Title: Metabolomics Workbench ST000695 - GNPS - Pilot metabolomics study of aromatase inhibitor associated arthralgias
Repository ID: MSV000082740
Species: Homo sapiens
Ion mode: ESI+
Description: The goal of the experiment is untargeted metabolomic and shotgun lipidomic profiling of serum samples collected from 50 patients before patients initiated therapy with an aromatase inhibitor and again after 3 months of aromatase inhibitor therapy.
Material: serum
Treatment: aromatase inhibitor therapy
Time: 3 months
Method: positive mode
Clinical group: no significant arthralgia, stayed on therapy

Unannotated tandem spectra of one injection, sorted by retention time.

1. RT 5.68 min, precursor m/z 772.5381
```text
184.073 = 14
529.473 = 2
653.476 = 2
712.537 = 22
772.544 = 100
```

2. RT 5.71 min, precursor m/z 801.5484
```text
203.142 = 6
219.173 = 100
566.352 = 2
728.459 = 7
784.520 = 36
798.974 = 2
801.545 = 51
```

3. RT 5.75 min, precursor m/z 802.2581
```text
203.143 = 3
219.174 = 100
220.178 = 27
784.524 = 6
785.526 = 12
```

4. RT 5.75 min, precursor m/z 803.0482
```text
203.143 = 3
219.174 = 100
220.178 = 43
785.526 = 15
```

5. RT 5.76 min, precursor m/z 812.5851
```text
184.073 = 19
219.176 = 9
220.179 = 7
754.539 = 100
794.600 = 3
```

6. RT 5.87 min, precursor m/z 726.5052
```text
129.047 = 6
195.036 = 6
413.318 = 9
413.338 = 9
529.381 = 24
529.401 = 10
543.489 = 82
547.394 = 23
667.464 = 27
667.487 = 100
681.471 = 42
685.220 = 18
```

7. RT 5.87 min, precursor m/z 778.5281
```text
146.982 = 2
184.072 = 2
573.485 = 1
573.499 = 1
595.470 = 10
719.460 = 12
778.530 = 100
```

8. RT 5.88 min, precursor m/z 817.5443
```text
179.108 = 10
184.072 = 4
219.174 = 63
235.165 = 2
235.174 = 2
526.318 = 2
576.262 = 1
632.345 = 1
688.390 = 5
744.453 = 18
758.455 = 1
758.558 = 2
759.560 = 17
778.522 = 1
800.527 = 2
817.541 = 100
```

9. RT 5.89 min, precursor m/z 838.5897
```text
184.073 = 11
780.546 = 100
```

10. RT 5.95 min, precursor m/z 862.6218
```text
184.072 = 4
264.268 = 23
282.281 = 3
490.498 = 3
502.494 = 13
520.506 = 91
538.514 = 15
682.558 = 4
802.540 = 13
804.547 = 26
844.606 = 100
862.616 = 82
```

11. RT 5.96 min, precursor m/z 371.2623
```text
79.056 = 2
116.969 = 5
118.921 = 3
129.058 = 3
162.945 = 16
180.956 = 5
195.033 = 12
222.016 = 2
236.243 = 4
239.146 = 3
240.033 = 4
264.266 = 17
268.264 = 3
310.993 = 4
329.008 = 4
354.372 = 4
362.259 = 42
371.266 = 100
```

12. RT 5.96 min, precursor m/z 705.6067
```text
184.073 = 100
185.076 = 30
186.078 = 12
687.562 = 4
703.321 = 2
```

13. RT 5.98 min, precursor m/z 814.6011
```text
184.073 = 12
756.550 = 100
814.601 = 15
```

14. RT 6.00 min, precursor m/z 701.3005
```text
184.073 = 100
```

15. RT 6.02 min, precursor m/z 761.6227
```text
184.073 = 24
703.571 = 100
761.617 = 15
```

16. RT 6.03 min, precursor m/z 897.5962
```text
184.073 = 18
703.572 = 100
897.600 = 19
```

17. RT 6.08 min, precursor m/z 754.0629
```text
184.074 = 93
520.505 = 17
542.479 = 23
570.464 = 12
570.501 = 23
666.479 = 25
666.515 = 25
703.566 = 100
725.545 = 77
725.581 = 49
726.563 = 26
744.552 = 33
745.473 = 27
```

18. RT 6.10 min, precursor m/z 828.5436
```text
184.074 = 2
465.229 = 1
623.505 = 1
628.529 = 1
645.483 = 15
769.469 = 15
770.551 = 1
770.584 = 1
828.545 = 100
```

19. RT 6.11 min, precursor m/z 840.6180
```text
184.074 = 10
782.563 = 100
840.614 = 17
```

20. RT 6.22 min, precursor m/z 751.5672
```text
184.073 = 1
568.501 = 15
692.494 = 23
751.564 = 100
```

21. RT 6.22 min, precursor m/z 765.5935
```text
184.074 = 32
185.076 = 4
327.291 = 3
339.286 = 3
579.536 = 9
580.533 = 100
624.506 = 26
706.521 = 4
706.546 = 2
706.595 = 3
707.531 = 28
707.587 = 9
```

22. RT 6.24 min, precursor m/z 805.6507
```text
86.098 = 2
125.000 = 2
146.980 = 3
184.073 = 100
600.504 = 7
621.476 = 7
621.507 = 2
622.484 = 41
645.472 = 2
645.491 = 4
745.474 = 10
746.479 = 42
747.573 = 4
769.464 = 8
780.570 = 4
782.564 = 30
784.570 = 3
804.030 = 5
```

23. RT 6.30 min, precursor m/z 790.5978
```text
184.073 = 45
732.547 = 100
756.545 = 2
782.561 = 20
783.573 = 2
```

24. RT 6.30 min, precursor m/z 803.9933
```text
184.073 = 45
185.076 = 4
782.562 = 92
783.564 = 100
784.570 = 24
```

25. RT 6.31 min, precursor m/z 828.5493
```text
146.983 = 1
184.075 = 2
513.241 = 1
623.505 = 1
645.479 = 15
769.469 = 16
770.567 = 5
783.563 = 1
806.555 = 2
807.567 = 2
828.543 = 100
```

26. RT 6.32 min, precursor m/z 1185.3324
```text
184.074 = 9
758.565 = 4
782.560 = 100
783.567 = 13
804.522 = 3
804.552 = 8
805.544 = 11
806.560 = 50
807.565 = 2
1185.332 = 11
```

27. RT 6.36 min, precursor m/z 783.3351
```text
86.098 = 3
125.000 = 5
184.073 = 100
185.076 = 24
781.051 = 7
```

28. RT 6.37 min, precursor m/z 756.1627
```text
86.099 = 3
125.004 = 5
184.073 = 100
185.084 = 3
732.533 = 3
733.549 = 6
```

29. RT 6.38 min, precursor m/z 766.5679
```text
184.073 = 32
580.535 = 6
581.536 = 3
624.504 = 2
625.509 = 12
758.565 = 75
766.569 = 100
```

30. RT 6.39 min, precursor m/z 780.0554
```text
184.074 = 53
185.077 = 6
758.566 = 72
759.569 = 100
760.573 = 44
```

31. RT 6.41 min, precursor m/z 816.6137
```text
184.073 = 13
758.565 = 100
816.615 = 15
```

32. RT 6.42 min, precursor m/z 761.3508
```text
125.000 = 3
184.074 = 100
185.077 = 34
186.078 = 21
187.080 = 3
```

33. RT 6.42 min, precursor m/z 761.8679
```text
125.000 = 2
184.074 = 100
185.077 = 43
186.078 = 32
187.080 = 4
759.127 = 5
```

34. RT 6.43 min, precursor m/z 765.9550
```text
184.073 = 14
327.285 = 2
579.534 = 44
580.534 = 65
623.510 = 5
624.501 = 100
706.494 = 4
732.554 = 9
748.532 = 11
758.558 = 10
```

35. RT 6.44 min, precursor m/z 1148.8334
```text
184.073 = 12
597.480 = 5
721.473 = 6
722.463 = 3
758.562 = 100
759.564 = 31
780.548 = 67
781.549 = 31
782.563 = 18
808.571 = 3
1148.832 = 36
```

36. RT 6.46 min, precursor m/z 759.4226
```text
86.098 = 3
125.001 = 6
184.073 = 100
185.076 = 35
497.341 = 2
757.130 = 10
```

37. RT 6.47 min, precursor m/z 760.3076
```text
125.000 = 4
184.073 = 100
185.076 = 25
186.078 = 6
```

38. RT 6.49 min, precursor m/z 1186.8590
```text
184.073 = 25
758.566 = 100
759.566 = 46
780.544 = 18
781.539 = 12
782.560 = 99
783.566 = 50
784.581 = 35
804.547 = 11
805.553 = 17
806.562 = 35
807.572 = 25
808.573 = 88
809.576 = 38
821.577 = 10
830.560 = 25
831.564 = 18
832.586 = 27
```

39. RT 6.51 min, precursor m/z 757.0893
```text
125.001 = 4
184.073 = 100
185.081 = 3
502.344 = 3
628.922 = 9
628.947 = 5
732.565 = 2
```

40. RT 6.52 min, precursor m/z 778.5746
```text
184.074 = 48
478.318 = 4
479.339 = 7
502.324 = 10
503.336 = 3
579.536 = 21
623.512 = 3
637.517 = 61
650.439 = 2
720.550 = 6
738.440 = 2
755.590 = 3
758.567 = 100
759.582 = 7
760.569 = 4
```

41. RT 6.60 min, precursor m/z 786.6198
```text
125.001 = 3
184.074 = 100
185.077 = 41
186.078 = 16
784.068 = 7
```

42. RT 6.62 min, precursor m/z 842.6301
```text
184.074 = 11
784.581 = 100
842.634 = 15
```

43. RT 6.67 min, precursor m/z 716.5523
```text
184.073 = 21
476.308 = 1
480.350 = 1
575.503 = 14
716.554 = 100
```

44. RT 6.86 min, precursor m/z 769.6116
```text
184.074 = 85
185.076 = 11
628.534 = 4
760.581 = 100
761.584 = 85
767.117 = 3
```

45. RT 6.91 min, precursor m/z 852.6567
```text
184.073 = 11
794.599 = 100
834.590 = 2
852.650 = 14
```

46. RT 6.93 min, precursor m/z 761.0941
```text
86.098 = 3
125.001 = 5
184.073 = 100
185.076 = 3
758.140 = 3
```

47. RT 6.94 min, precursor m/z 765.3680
```text
184.072 = 77
185.077 = 39
186.079 = 38
187.079 = 9
380.277 = 2
386.279 = 5
580.538 = 100
624.513 = 28
624.540 = 28
705.497 = 3
706.482 = 6
708.535 = 12
760.597 = 16
761.598 = 16
762.143 = 16
```

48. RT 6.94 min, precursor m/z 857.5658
```text
184.076 = 14
651.534 = 4
652.530 = 10
673.510 = 19
674.476 = 6
674.525 = 67
758.553 = 4
758.582 = 4
797.507 = 7
797.546 = 4
798.505 = 100
799.566 = 15
799.608 = 69
810.609 = 4
811.578 = 4
812.607 = 4
834.589 = 5
835.597 = 5
```

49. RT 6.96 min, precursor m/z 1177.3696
```text
184.073 = 16
734.573 = 10
758.566 = 8
760.579 = 100
761.585 = 34
782.565 = 24
783.561 = 18
783.640 = 9
784.567 = 14
784.599 = 7
786.578 = 7
786.609 = 14
810.592 = 56
811.605 = 21
832.584 = 8
833.582 = 14
834.596 = 35
1177.367 = 48
```

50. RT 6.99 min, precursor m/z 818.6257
```text
184.073 = 37
760.580 = 100
810.595 = 37
```

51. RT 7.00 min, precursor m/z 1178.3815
```text
184.073 = 12
758.560 = 2
760.579 = 88
761.589 = 4
784.573 = 3
786.595 = 100
787.596 = 9
809.588 = 4
810.595 = 95
811.590 = 6
1178.368 = 4
```

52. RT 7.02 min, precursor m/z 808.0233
```text
184.074 = 43
185.076 = 4
786.597 = 84
787.600 = 100
788.602 = 27
```

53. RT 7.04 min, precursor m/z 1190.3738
```text
184.073 = 14
749.507 = 8
760.578 = 30
772.580 = 5
774.605 = 7
782.560 = 7
783.587 = 4
784.580 = 11
786.595 = 99
787.603 = 16
788.596 = 6
808.577 = 100
809.585 = 11
810.593 = 69
811.597 = 12
832.575 = 4
834.591 = 8
1190.377 = 50
```

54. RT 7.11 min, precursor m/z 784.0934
```text
124.999 = 3
184.073 = 100
185.076 = 5
761.583 = 4
762.580 = 5
763.592 = 4
781.113 = 2
782.568 = 3
```

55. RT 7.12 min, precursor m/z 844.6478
```text
184.073 = 10
786.595 = 100
844.646 = 16
```

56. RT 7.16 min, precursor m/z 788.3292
```text
125.000 = 3
184.074 = 100
185.076 = 26
186.078 = 8
786.074 = 3
```

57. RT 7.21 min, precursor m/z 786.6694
```text
86.098 = 4
125.000 = 8
184.073 = 100
184.961 = 4
502.325 = 2
524.368 = 6
603.529 = 2
784.071 = 20
```

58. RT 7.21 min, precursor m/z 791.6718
```text
184.073 = 76
185.079 = 18
186.078 = 31
187.078 = 10
188.085 = 5
237.084 = 5
502.309 = 5
524.367 = 7
603.529 = 4
612.590 = 4
732.489 = 7
733.613 = 4
774.575 = 10
774.622 = 26
786.600 = 100
787.623 = 11
789.070 = 10
789.593 = 4
```

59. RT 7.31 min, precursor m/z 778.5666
```text
184.074 = 3
385.271 = 1
386.279 = 2
387.281 = 2
389.305 = 8
390.277 = 3
637.552 = 53
720.589 = 15
778.570 = 100
```

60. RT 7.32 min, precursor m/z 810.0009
```text
184.073 = 100
185.076 = 2
626.518 = 7
750.507 = 6
786.590 = 2
787.594 = 2
788.607 = 2
791.633 = 3
```

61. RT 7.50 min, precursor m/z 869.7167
```text
184.073 = 15
811.588 = 7
811.662 = 100
869.717 = 11
```

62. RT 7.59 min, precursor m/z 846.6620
```text
184.074 = 10
788.613 = 100
846.659 = 24
```

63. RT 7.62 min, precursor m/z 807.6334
```text
184.073 = 4
185.076 = 1
624.565 = 10
748.557 = 18
749.599 = 1
762.594 = 1
805.048 = 1
807.628 = 100
```

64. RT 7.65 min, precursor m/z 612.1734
```text
221.084 = 18
223.084 = 13
267.001 = 9
281.049 = 9
283.050 = 14
311.259 = 11
313.274 = 24
314.279 = 22
337.275 = 18
338.284 = 19
339.288 = 11
355.073 = 42
356.072 = 47
357.069 = 100
491.041 = 14
576.502 = 69
577.506 = 25
594.518 = 9
```

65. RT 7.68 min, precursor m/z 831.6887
```text
184.073 = 25
773.644 = 42
831.690 = 100
```

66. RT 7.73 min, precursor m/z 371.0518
```text
59.063 = 13
90.952 = 4
101.058 = 3
116.968 = 46
118.984 = 5
134.977 = 7
184.860 = 5
195.037 = 100
232.976 = 10
250.997 = 8
268.260 = 16
293.000 = 15
310.972 = 4
310.995 = 7
311.009 = 18
329.007 = 46
371.056 = 100
```

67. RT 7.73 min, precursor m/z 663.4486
```text
383.138 = 2
439.199 = 9
495.263 = 34
551.324 = 31
607.386 = 37
663.449 = 100
```

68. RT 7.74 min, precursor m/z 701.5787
```text
59.062 = 13
59.087 = 1
184.073 = 5
305.230 = 1
429.376 = 1
666.553 = 2
701.570 = 100
```

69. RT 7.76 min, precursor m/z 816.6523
```text
184.073 = 100
185.076 = 20
186.079 = 6
757.507 = 5
758.566 = 97
762.570 = 4
810.597 = 7
814.003 = 5
```

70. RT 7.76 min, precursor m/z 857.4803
```text
116.967 = 3
184.073 = 18
195.035 = 49
798.619 = 2
799.662 = 81
857.475 = 100
```

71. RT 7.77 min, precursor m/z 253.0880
```text
59.063 = 44
114.954 = 3
116.968 = 64
134.978 = 5
152.990 = 3
195.036 = 100
253.090 = 12
```

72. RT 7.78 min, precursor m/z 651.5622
```text
59.063 = 23
195.038 = 7
291.109 = 1
593.579 = 3
641.521 = 2
651.559 = 100
```

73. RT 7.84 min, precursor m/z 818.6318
```text
184.073 = 19
759.540 = 7
760.581 = 98
800.661 = 2
814.684 = 2
818.631 = 100
```

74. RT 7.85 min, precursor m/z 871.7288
```text
184.073 = 14
813.681 = 100
871.732 = 11
```
